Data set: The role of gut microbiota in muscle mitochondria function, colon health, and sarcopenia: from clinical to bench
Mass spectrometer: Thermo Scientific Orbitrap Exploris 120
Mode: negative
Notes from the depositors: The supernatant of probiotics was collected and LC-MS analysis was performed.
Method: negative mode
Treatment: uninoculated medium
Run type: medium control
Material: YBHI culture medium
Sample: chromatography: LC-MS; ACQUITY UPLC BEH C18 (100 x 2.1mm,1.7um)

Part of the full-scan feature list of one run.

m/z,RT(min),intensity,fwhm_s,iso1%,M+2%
99.0,1.74,1.5e6,5,-,-
398.2,1.74,1.3e6,6,-,-
400.2,1.74,1.3e6,3,-,-
537.2,1.74,5.6e5,5,-,-
219.0,1.74,5.4e5,3,-,-
353.1,1.74,5.2e5,6,-,-
616.4,1.74,5.0e5,2,-,-
393.1,1.74,4.6e5,5,-,-
431.1,1.74,3.9e5,5,-,-
476.2,1.74,3.7e5,5,-,-
123.0,1.74,2.9e5,15,-,-
662.3,1.74,1.9e5,4,-,-
288.1,1.75,1.9e6,7,-,-
157.0,1.75,1.3e6,11,-,-
377.1,1.75,7.9e5,3,-,-
685.5,1.75,4.0e5,2,-,-
737.4,1.75,3.3e5,4,-,-
395.1,1.75,3.2e5,6,-,-
500.3,1.75,3.1e5,8,-,-
199.1,1.77,3.0e6,5,-,-
293.1,1.77,1.4e6,5,-,-
289.1,1.77,1.1e6,7,-,-
456.2,1.77,6.8e5,4,-,-
501.3,1.77,5.7e5,9,37,-
283.3,1.77,4.9e5,11,-,-
363.2,1.77,4.9e5,6,-,-
633.4,1.77,3.2e5,3,-,-
619.3,1.77,3.0e5,3,-,-
703.4,1.77,2.4e5,3,-,-
448.1,1.77,2.2e5,4,-,-
246.1,1.78,1.7e6,4,-,-
177.0,1.78,1.7e6,5,-,-
172.1,1.78,1.1e6,7,-,-
224.0,1.78,9.2e5,5,-,-
298.2,1.78,3.8e5,5,-,-
414.1,1.78,2.0e5,3,-,-
534.3,1.79,8.2e5,4,-,-
208.1,1.79,5.8e5,4,-,-
204.1,1.79,4.7e5,3,-,-
585.2,1.79,4.3e5,6,39,-
135.9,1.79,2.6e5,13,-,-
120.0,1.79,1.9e5,15,-,-
286.1,1.79,1.6e5,4,-,-
348.2,1.80,2.0e6,4,19,-
100.0,1.80,1.5e6,8,-,-
156.0,1.80,1.2e6,9,-,-
384.2,1.80,1.2e6,4,-,-
457.2,1.80,6.8e5,4,-,-
549.3,1.80,3.4e5,5,47,-
74.0,1.80,2.9e5,6,-,-
481.2,1.80,2.6e5,4,-,-
247.0,1.81,2.2e6,4,12,-
144.0,1.81,1.9e6,7,-,-
301.1,1.81,1.5e6,5,-,-
195.1,1.81,8.9e5,5,-,-
419.2,1.81,8.5e5,9,-,-
346.2,1.81,8.0e5,5,-,-
190.1,1.81,7.6e5,3,-,-
554.3,1.81,7.1e5,3,27,-
167.0,1.81,5.8e5,3,-,-
606.4,1.81,2.7e5,4,-,-
580.2,1.81,2.5e5,5,-,-
279.1,1.82,2.7e6,5,30,-
187.1,1.82,2.2e6,3,-,-
487.4,1.82,1.3e6,3,22,-
507.3,1.82,1.3e6,3,-,-
197.0,1.82,1.2e6,11,-,-
281.1,1.82,8.9e5,5,-,-
255.2,1.82,6.8e5,10,-,-
529.3,1.82,5.5e5,9,47,-
323.1,1.82,4.9e5,4,-,-
303.1,1.82,4.6e5,5,-,-
376.2,1.82,4.0e5,7,-,-
114.1,1.82,4.0e5,15,-,-
552.3,1.82,3.1e5,3,-,-
430.2,1.82,2.9e5,3,-,-
80.0,1.82,2.5e5,13,-,-
666.3,1.82,2.5e5,4,-,-
138.0,1.82,1.9e5,6,-,-
405.2,1.82,1.7e5,9,-,-
479.3,1.82,1.6e5,8,-,-
592.4,1.82,1.4e5,4,-,-
443.2,1.83,2.7e6,4,26,-
505.3,1.83,1.8e6,3,21,-
338.1,1.83,1.7e6,5,-,-
525.3,1.83,1.4e6,3,-,-
441.3,1.83,9.9e5,3,-,-
325.2,1.83,5.6e5,6,-,-
563.2,1.83,5.4e5,7,39,-
547.3,1.83,4.9e5,3,54,-
509.3,1.83,3.4e5,3,-,-
108.0,1.83,3.3e5,4,-,-
580.3,1.83,3.0e5,3,-,-
453.2,1.83,2.6e5,9,-,-
483.2,1.83,2.1e5,7,-,-
604.4,1.83,1.5e5,7,-,-
337.1,1.84,1.7e6,5,-,-
523.3,1.84,1.5e6,3,-,-
319.1,1.84,1.4e6,4,-,-
297.1,1.84,1.3e6,3,-,-
561.3,1.84,9.9e5,3,42,-
578.3,1.84,7.7e5,3,35,-
73.0,1.84,5.9e5,16,-,-
163.0,1.84,5.7e5,7,-,-
560.3,1.84,5.7e5,3,-,-
543.3,1.84,5.2e5,3,-,-
616.3,1.84,5.0e5,4,-,-
282.1,1.84,3.8e5,5,-,-
242.1,1.84,1.5e5,9,-,-
367.1,1.85,1.8e6,7,26,-
119.0,1.85,1.3e6,15,-,-
225.1,1.85,1.1e6,3,-,-
650.3,1.85,7.4e5,3,36,-
652.3,1.85,2.9e5,4,-,-
101.0,1.86,3.0e6,13,-,-
71.0,1.86,2.3e6,7,-,-
155.0,1.86,2.3e6,3,-,-
278.1,1.86,1.5e6,6,-,-
496.2,1.86,1.3e6,5,-,-
358.1,1.86,1.2e6,4,30,-
363.1,1.86,8.1e5,3,-,-
143.0,1.86,7.5e5,8,-,-
705.4,1.86,4.3e5,5,55,-
308.1,1.86,4.0e5,7,-,-
520.2,1.86,3.9e5,5,-,-
83.0,1.86,2.8e5,13,-,-
281.2,1.86,1.5e5,7,-,-
467.3,1.88,1.3e6,7,23,-
131.0,1.88,1.1e6,12,-,-
777.4,1.88,9.3e5,3,44,-
503.3,1.88,6.3e5,4,-,-
255.2,1.88,6.2e5,20,-,-
149.0,1.88,5.4e5,9,-,-
446.1,1.88,4.2e5,3,-,-
514.2,1.88,3.7e5,3,-,-
568.3,1.88,3.2e5,3,-,-
723.3,1.88,2.4e5,3,-,-
590.4,1.88,2.3e5,6,-,-
763.4,1.88,2.2e5,3,-,-
531.2,1.88,1.7e5,4,-,-
270.0,1.89,1.6e6,4,-,-
226.1,1.89,1.3e6,4,-,-
473.3,1.89,7.0e5,7,22,-
411.1,1.89,7.0e5,3,-,-
356.1,1.89,6.8e5,3,-,-
546.2,1.89,6.3e5,4,-,-
495.2,1.89,3.8e5,5,-,-
486.2,1.89,3.7e5,9,-,-
717.4,1.89,3.4e5,3,-,-
382.2,1.89,3.2e5,6,-,-
284.2,1.89,2.8e5,5,-,-
397.1,1.89,2.7e5,3,-,-
194.0,1.89,2.2e5,7,-,-
450.1,1.89,1.7e5,3,-,-
199.1,1.90,2.8e6,5,-,-
352.2,1.90,1.9e6,3,18,-
182.1,1.90,1.8e6,8,-,-
246.1,1.90,1.7e6,3,-,-
260.1,1.90,1.2e6,6,-,-
277.1,1.90,1.2e6,3,-,-
366.2,1.90,1.1e6,5,-,-
357.1,1.90,9.9e5,5,-,-
90.0,1.90,5.7e5,20,-,-
322.1,1.90,4.4e5,11,-,-
320.1,1.90,3.3e5,9,-,-
641.4,1.90,2.7e5,3,-,-
463.3,1.90,2.6e5,7,-,-
109.0,1.90,2.3e5,11,-,-
166.1,1.90,2.0e5,9,-,-
538.3,1.90,1.6e5,4,-,-
185.1,1.91,1.8e6,4,-,-
492.3,1.91,1.1e6,5,21,-
471.3,1.91,7.3e5,6,-,-
355.2,1.91,7.1e5,3,-,-
254.1,1.91,3.7e5,3,-,-
519.2,1.91,2.0e5,10,-,-
378.2,1.92,2.4e6,6,-,-
406.2,1.92,1.8e6,3,-,-
256.1,1.92,1.3e6,3,-,-
507.2,1.92,1.1e6,3,44,-
346.2,1.92,1.1e6,4,-,-
228.0,1.92,8.7e5,4,-,-
385.1,1.92,7.0e5,3,-,-
636.3,1.92,6.3e5,4,46,-
296.1,1.92,5.7e5,5,-,-
515.3,1.92,5.2e5,5,-,-
655.3,1.92,4.7e5,4,67,-
640.3,1.92,3.9e5,3,-,-
235.0,1.92,3.4e5,3,-,-
516.3,1.92,3.2e5,7,-,-
121.0,1.92,3.2e5,34,-,-
551.2,1.92,2.2e5,6,-,-
271.1,1.93,1.4e6,3,-,-
682.3,1.93,8.7e5,3,43,-
709.4,1.93,8.5e5,3,-,-
330.2,1.93,6.9e5,4,-,-
667.4,1.93,5.3e5,3,44,-
488.2,1.93,3.5e5,11,-,-
457.3,1.93,3.5e5,14,-,-
490.2,1.93,3.4e5,8,-,-
702.4,1.93,2.6e5,4,-,-
235.0,1.93,2.5e5,4,-,-
414.2,1.93,2.5e5,7,-,-
642.4,1.93,2.5e5,3,-,-
627.4,1.93,1.7e5,4,-,-
625.4,1.93,1.6e5,3,-,-
245.1,1.94,2.1e6,7,-,-
141.0,1.94,1.3e6,24,-,-
512.2,1.94,7.6e5,3,-,-
417.2,1.94,6.9e5,4,-,-
469.2,1.94,4.2e5,7,-,-
729.4,1.94,3.0e5,3,-,-
615.3,1.94,2.3e5,3,-,-
350.2,1.95,1.6e6,6,24,-
142.1,1.95,1.1e6,3,-,-
375.2,1.95,1.1e6,14,-,-
433.2,1.95,1.0e6,5,38,-
148.0,1.95,7.0e5,3,-,-
276.1,1.95,6.0e5,3,-,-
557.3,1.95,5.7e5,3,54,-
283.3,1.95,4.9e5,6,-,-
384.2,1.95,4.0e5,8,-,-
743.4,1.95,3.2e5,3,-,-
132.0,1.95,3.0e5,19,-,-
510.2,1.95,2.7e5,5,-,-
521.2,1.95,2.0e5,14,-,-
348.2,1.96,1.8e6,4,-,-
584.4,1.96,1.6e6,3,35,-
618.4,1.96,1.3e6,3,39,-
267.1,1.96,1.1e6,5,-,-
604.4,1.96,1.0e6,4,25,-
544.4,1.96,8.7e5,3,28,-
542.4,1.96,8.4e5,3,-,-
420.2,1.96,8.0e5,3,-,-
503.3,1.96,5.8e5,3,-,-
497.2,1.96,4.8e5,5,40,-
566.4,1.96,3.7e5,4,-,-
566.2,1.96,3.2e5,7,-,-
432.2,1.96,2.0e5,11,-,-
287.1,1.97,3.1e6,5,-,-
481.3,1.97,3.1e6,4,24,-
437.3,1.97,1.9e6,3,19,-
311.2,1.97,1.7e6,5,-,-
289.1,1.97,1.1e6,5,-,-
439.3,1.97,9.7e5,7,28,-
270.1,1.97,5.3e5,7,-,-
497.3,1.97,4.8e5,3,40,-
435.2,1.97,4.8e5,4,-,-
451.2,1.97,4.2e5,5,-,-
657.4,1.97,3.6e5,8,-,-
747.4,1.97,3.3e5,5,-,-
475.3,1.97,3.2e5,4,-,-
146.0,1.97,3.1e5,5,-,-
539.3,1.97,2.7e5,4,-,-
251.1,1.97,2.5e5,5,-,-
598.3,1.97,2.5e5,5,-,-
511.3,1.97,2.4e5,5,-,-
626.4,1.97,2.2e5,3,-,-
447.3,1.97,1.6e5,13,-,-
572.3,1.97,1.6e5,8,-,-
404.2,1.97,1.5e5,7,-,-
408.1,1.99,2.9e6,4,-,-
236.1,1.99,1.4e6,3,-,-
553.2,1.99,8.0e5,4,-,-
127.1,1.99,3.8e5,5,-,-
531.3,1.99,2.5e5,3,-,-
271.1,1.99,2.2e5,11,-,-
669.4,1.99,2.2e5,11,-,-
199.1,2.00,2.2e6,3,-,-
396.1,2.00,1.2e6,3,-,-
115.0,2.00,1.1e6,4,-,-
307.1,2.00,8.9e5,4,-,-
532.3,2.00,8.1e5,7,36,-
443.2,2.00,7.4e5,5,-,-
241.1,2.00,6.8e5,4,-,-
298.1,2.00,5.8e5,3,-,-
586.3,2.00,5.4e5,3,-,-
286.2,2.00,4.7e5,7,-,-
398.2,2.00,4.2e5,6,-,-
298.2,2.00,3.7e5,5,-,-
555.2,2.00,3.7e5,6,-,-
465.2,2.00,1.5e5,4,-,-
453.3,2.01,2.6e6,5,20,-
360.2,2.01,2.6e6,3,16,-
370.2,2.01,1.5e6,4,-,-
358.2,2.01,1.3e6,14,-,-
564.3,2.01,6.4e5,3,27,-
463.2,2.01,5.4e5,4,-,-
491.3,2.01,3.6e5,5,-,-
399.2,2.01,3.5e5,6,-,-
275.1,2.01,3.3e5,3,-,-
97.0,2.01,3.2e5,3,-,-
479.3,2.01,3.1e5,3,-,-
106.0,2.01,3.0e5,24,-,-
431.1,2.01,1.7e5,7,-,-
280.1,2.02,1.2e6,3,-,-
538.4,2.02,1.1e6,4,-,-
257.2,2.02,1.1e6,6,12,-
201.1,2.02,9.3e5,4,-,-
477.3,2.02,9.0e5,3,-,-
444.2,2.02,8.7e5,3,-,-
250.1,2.02,6.5e5,4,-,-
401.2,2.02,5.2e5,7,-,-
153.0,2.02,4.0e5,5,-,-
449.3,2.02,3.7e5,11,-,-
622.3,2.02,3.0e5,5,-,-
310.1,2.02,2.7e5,7,-,-
582.3,2.02,2.3e5,3,-,-
104.0,2.02,1.5e5,4,-,-
442.1,2.03,2.2e6,3,-,-
410.1,2.03,1.6e6,3,19,-
214.1,2.03,1.3e6,3,-,-
198.1,2.03,9.8e5,4,-,-
202.1,2.03,8.3e5,5,-,-
444.1,2.03,7.2e5,3,-,-
305.1,2.03,5.4e5,6,-,-
412.2,2.03,4.9e5,3,-,-
701.4,2.03,4.3e5,6,-,-
495.2,2.03,4.1e5,3,-,-
283.3,2.03,4.1e5,14,-,-
462.2,2.03,3.1e5,2,-,-
252.1,2.03,2.1e5,6,-,-
689.4,2.03,2.1e5,4,-,-
140.0,2.03,2.0e5,4,-,-
602.3,2.04,1.5e6,3,30,-
512.2,2.04,8.4e5,3,30,-
399.3,2.04,7.4e5,3,43,-
761.4,2.04,5.5e5,3,52,-
729.4,2.04,4.6e5,3,48,-
780.5,2.04,4.4e5,3,-,-
737.4,2.04,4.2e5,4,-,-
200.0,2.04,4.1e5,4,-,-
529.3,2.04,4.0e5,3,-,-
197.1,2.04,3.7e5,4,-,-
502.2,2.04,2.4e5,4,-,-
292.1,2.04,1.8e5,5,-,-
709.4,2.05,2.0e6,3,36,-
256.1,2.05,9.2e5,4,-,-
188.1,2.05,7.9e5,3,-,-
699.4,2.05,6.6e5,3,53,-
719.4,2.05,5.5e5,2,43,12
195.1,2.05,3.9e5,5,-,-
379.1,2.05,3.4e5,3,-,-
681.4,2.05,2.5e5,2,25,-
323.1,2.05,2.3e5,3,-,-
509.3,2.05,1.4e5,7,-,-
611.3,2.05,1.4e5,4,-,-
173.1,2.06,9.1e5,5,-,-
143.0,2.06,7.2e5,5,-,-
499.2,2.06,2.9e5,9,-,-
194.0,2.06,2.5e5,6,-,-
648.4,2.06,2.2e5,3,-,-
404.2,2.07,1.7e6,3,20,-
100.0,2.07,5.1e5,3,-,-
473.3,2.07,4.3e5,10,-,-
472.2,2.07,3.6e5,6,-,-
159.0,2.07,3.1e5,6,-,-
727.4,2.07,3.1e5,3,-,-
319.2,2.07,3.1e5,4,-,-
523.3,2.07,2.7e5,3,-,-
382.2,2.07,1.5e5,13,-,-
368.2,2.08,1.6e6,3,18,-
263.1,2.08,1.6e6,5,14,-
628.3,2.08,3.1e5,4,44,-
296.1,2.08,1.8e5,5,-,-
741.4,2.08,1.6e5,3,-,-
662.3,2.08,1.5e5,3,-,-
408.1,2.10,2.5e6,4,19,-
348.2,2.10,1.2e6,3,-,-
185.0,2.10,1.2e6,3,-,-
298.2,2.10,1.1e6,3,-,-
427.2,2.10,9.0e5,3,-,-
480.2,2.10,4.4e5,3,-,-
108.0,2.10,3.8e5,4,-,-
383.2,2.10,3.7e5,5,-,-
435.2,2.10,3.6e5,5,-,-
517.3,2.10,3.6e5,6,-,-
717.4,2.10,2.8e5,4,57,-
526.4,2.10,2.6e5,4,-,-
713.4,2.10,2.5e5,3,32,-
182.1,2.10,2.5e5,3,-,-
516.2,2.10,2.4e5,3,-,-
316.1,2.10,2.3e5,3,-,-
531.3,2.10,2.0e5,11,-,-
526.2,2.10,2.0e5,3,-,-
124.0,2.10,2.0e5,5,-,-
519.2,2.10,1.9e5,4,-,-
500.2,2.10,1.8e5,7,-,-
402.2,2.10,1.7e5,5,-,-
524.2,2.10,1.7e5,3,-,-
376.2,2.11,1.9e6,3,-,-
273.1,2.11,1.7e6,7,13,-
443.3,2.11,1.7e6,5,-,-
445.2,2.11,1.1e6,6,26,-
366.1,2.11,9.9e5,3,-,-
452.2,2.11,6.1e5,3,-,-
226.1,2.11,5.2e5,4,-,-
260.1,2.11,5.0e5,5,-,-
412.2,2.11,4.8e5,4,-,-
496.3,2.11,4.7e5,5,-,-
